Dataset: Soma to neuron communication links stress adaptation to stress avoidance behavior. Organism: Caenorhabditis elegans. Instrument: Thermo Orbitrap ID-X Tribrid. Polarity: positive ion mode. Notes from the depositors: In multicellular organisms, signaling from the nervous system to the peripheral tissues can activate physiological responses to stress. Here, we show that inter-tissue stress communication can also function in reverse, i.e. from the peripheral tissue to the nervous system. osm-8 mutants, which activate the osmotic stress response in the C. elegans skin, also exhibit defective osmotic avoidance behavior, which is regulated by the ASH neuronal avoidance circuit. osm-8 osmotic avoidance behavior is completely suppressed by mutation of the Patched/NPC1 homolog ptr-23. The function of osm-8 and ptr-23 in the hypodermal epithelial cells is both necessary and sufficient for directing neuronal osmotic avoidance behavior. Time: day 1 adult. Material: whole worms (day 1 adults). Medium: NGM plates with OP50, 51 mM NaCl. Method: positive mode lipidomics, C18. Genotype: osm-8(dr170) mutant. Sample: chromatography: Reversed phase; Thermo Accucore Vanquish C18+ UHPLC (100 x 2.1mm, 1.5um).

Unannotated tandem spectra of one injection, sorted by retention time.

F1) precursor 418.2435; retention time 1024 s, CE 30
[
  50.0605 | 28
  61.0277 | 27
  65.9582 | 27
  74.0966 | 33
  87.1006 | 29
  88.1122 | 100
  102.1281 | 38
  103.0344 | 28
  107.0953 | 28
  169.0856 | 32
  412.3155 | 27
]

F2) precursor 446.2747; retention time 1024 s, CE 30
[
  59.0604 | 30
  88.1118 | 100
  102.1275 | 33
  381.8267 | 15
]

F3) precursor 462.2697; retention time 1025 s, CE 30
[
  59.0602 | 38
  88.1120 | 100
  102.1275 | 59
  438.2503 | 32
]

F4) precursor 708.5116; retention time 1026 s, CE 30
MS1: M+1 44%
[
  112.9033 | 7
  259.8342 | 8
  280.0466 | 7
  383.7808 | 8
  439.1999 | 15
  495.2654 | 100
  496.2704 | 10
  551.3265 | 88
  607.3867 | 63
  663.4577 | 36
  691.5729 | 8
]

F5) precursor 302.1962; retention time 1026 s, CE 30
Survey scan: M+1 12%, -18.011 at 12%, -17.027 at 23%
[
  65.7926 | 75
  91.6813 | 73
  97.0648 | 100
]

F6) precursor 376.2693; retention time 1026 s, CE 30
[
  59.0602 | 43
  61.0506 | 26
  81.3594 | 28
  88.1120 | 100
  105.4809 | 27
  138.7219 | 28
  156.7655 | 25
]

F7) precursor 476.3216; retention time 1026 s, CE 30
[
  59.0603 | 37
  88.1120 | 100
  91.9170 | 25
  102.1272 | 37
  247.8298 | 30
]

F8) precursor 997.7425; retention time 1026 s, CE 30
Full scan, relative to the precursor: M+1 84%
[
  198.0530 | 38
  300.0854 | 48
  372.8270 | 35
  680.6585 | 100
]

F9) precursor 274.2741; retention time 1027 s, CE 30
[
  85.8988 | 15
  168.0052 | 16
  239.1285 | 29
  274.2737 | 100
]

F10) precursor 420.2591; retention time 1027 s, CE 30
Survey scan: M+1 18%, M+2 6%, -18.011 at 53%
[
  59.0603 | 81
  88.1121 | 100
  93.2979 | 59
  166.6494 | 57
]

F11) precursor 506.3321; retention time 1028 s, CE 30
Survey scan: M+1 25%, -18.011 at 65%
[
  73.7768 | 18
  88.1119 | 100
  96.3796 | 18
  142.3206 | 17
  151.2680 | 19
]

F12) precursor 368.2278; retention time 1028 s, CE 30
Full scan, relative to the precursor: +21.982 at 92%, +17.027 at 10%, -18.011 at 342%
[
  50.8984 | 98
  98.0370 | 100
  142.0355 | 89
]

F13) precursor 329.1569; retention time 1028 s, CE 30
[
  88.1123 | 100
  121.1489 | 81
  121.1630 | 75
  170.0229 | 81
  319.8175 | 86
]

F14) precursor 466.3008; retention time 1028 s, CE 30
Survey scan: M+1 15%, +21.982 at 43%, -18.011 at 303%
[
  52.0107 | 48
  62.7528 | 47
  85.5695 | 53
  88.1120 | 100
  240.9883 | 50
]

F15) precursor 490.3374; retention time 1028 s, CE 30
[
  57.8090 | 15
  58.7682 | 14
  59.0603 | 21
  68.7565 | 13
  88.1118 | 100
  100.7049 | 13
  179.7177 | 14
  196.3556 | 16
  324.3213 | 14
]

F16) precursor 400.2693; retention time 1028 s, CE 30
[
  74.0965 | 29
  88.1117 | 100
  102.1275 | 46
  241.9986 | 20
]

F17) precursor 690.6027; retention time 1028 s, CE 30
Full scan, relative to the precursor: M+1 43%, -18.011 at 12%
[
  190.2433 | 96
  488.1995 | 100
  499.4614 | 94
]

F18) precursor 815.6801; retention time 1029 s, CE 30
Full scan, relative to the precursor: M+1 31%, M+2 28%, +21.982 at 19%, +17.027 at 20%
[
  152.0274 | 3
  184.0730 | 37
  211.9230 | 3
  238.2530 | 17
  239.2576 | 7
  250.2197 | 6
  250.2526 | 100
  251.2561 | 42
  268.2639 | 10
  269.2665 | 5
  350.6647 | 3
  384.3827 | 3
  605.6104 | 8
  613.8396 | 3
  616.6038 | 7
  617.6069 | 29
  618.6125 | 3
  619.6205 | 6
  635.6174 | 12
  704.2258 | 3
]

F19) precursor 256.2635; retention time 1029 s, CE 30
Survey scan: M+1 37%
[
  50.9362 | 14
  88.0950 | 13
  111.0441 | 24
  118.8624 | 15
  256.2624 | 100
]

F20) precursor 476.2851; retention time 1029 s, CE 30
[
  88.1120 | 100
  89.0888 | 38
  161.8937 | 34
  261.1366 | 42
  267.2904 | 36
  362.8494 | 45
]

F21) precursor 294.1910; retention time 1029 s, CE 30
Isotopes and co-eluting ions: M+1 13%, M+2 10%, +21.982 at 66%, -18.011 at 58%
[
  55.3216 | 100
  83.1498 | 99
  198.3884 | 92
  218.6588 | 89
]

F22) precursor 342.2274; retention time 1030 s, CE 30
[
  54.6056 | 20
  59.0926 | 20
  59.4051 | 20
  67.1580 | 26
  88.1121 | 100
  100.4981 | 21
  153.6886 | 23
  280.9811 | 21
]

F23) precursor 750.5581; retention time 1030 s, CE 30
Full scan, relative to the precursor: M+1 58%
[
  88.1119 | 100
  277.3089 | 2
  625.5811 | 2
]

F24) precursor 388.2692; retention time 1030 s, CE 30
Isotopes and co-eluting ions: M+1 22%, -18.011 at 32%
[
  61.2122 | 13
  81.2991 | 12
  81.3055 | 14
  88.1118 | 100
  102.1272 | 13
]

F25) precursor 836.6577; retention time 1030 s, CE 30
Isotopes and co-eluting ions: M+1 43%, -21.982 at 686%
[
  92.9627 | 5
  184.0724 | 3
  437.9011 | 1
  695.5905 | 1
  836.6577 | 100
]

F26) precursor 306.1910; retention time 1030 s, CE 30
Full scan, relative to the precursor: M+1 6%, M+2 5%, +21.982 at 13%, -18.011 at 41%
[
  57.7162 | 79
  78.5869 | 85
  101.0678 | 98
  112.3308 | 83
  136.5066 | 87
  167.1929 | 100
]

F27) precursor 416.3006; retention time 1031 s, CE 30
[
  50.4288 | 27
  52.3699 | 27
  66.2737 | 30
  75.7661 | 30
  77.4383 | 25
  88.1119 | 100
  110.5755 | 27
  254.0471 | 35
]

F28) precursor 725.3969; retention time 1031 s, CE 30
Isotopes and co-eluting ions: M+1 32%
[
  77.6676 | 12
  77.8602 | 11
  97.2878 | 13
  101.3454 | 11
  102.1275 | 100
  113.0602 | 13
  155.4197 | 11
  162.3294 | 12
  417.3784 | 11
]

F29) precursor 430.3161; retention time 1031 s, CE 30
[
  51.9778 | 17
  57.5396 | 18
  84.8737 | 19
  88.1118 | 100
  117.2803 | 21
  189.5655 | 22
  225.5649 | 20
]

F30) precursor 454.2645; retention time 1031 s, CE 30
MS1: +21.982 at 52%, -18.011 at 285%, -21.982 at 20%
[
  62.9071 | 43
  79.9566 | 52
  88.1119 | 100
  149.8435 | 44
  322.8800 | 51
  379.3213 | 49
]
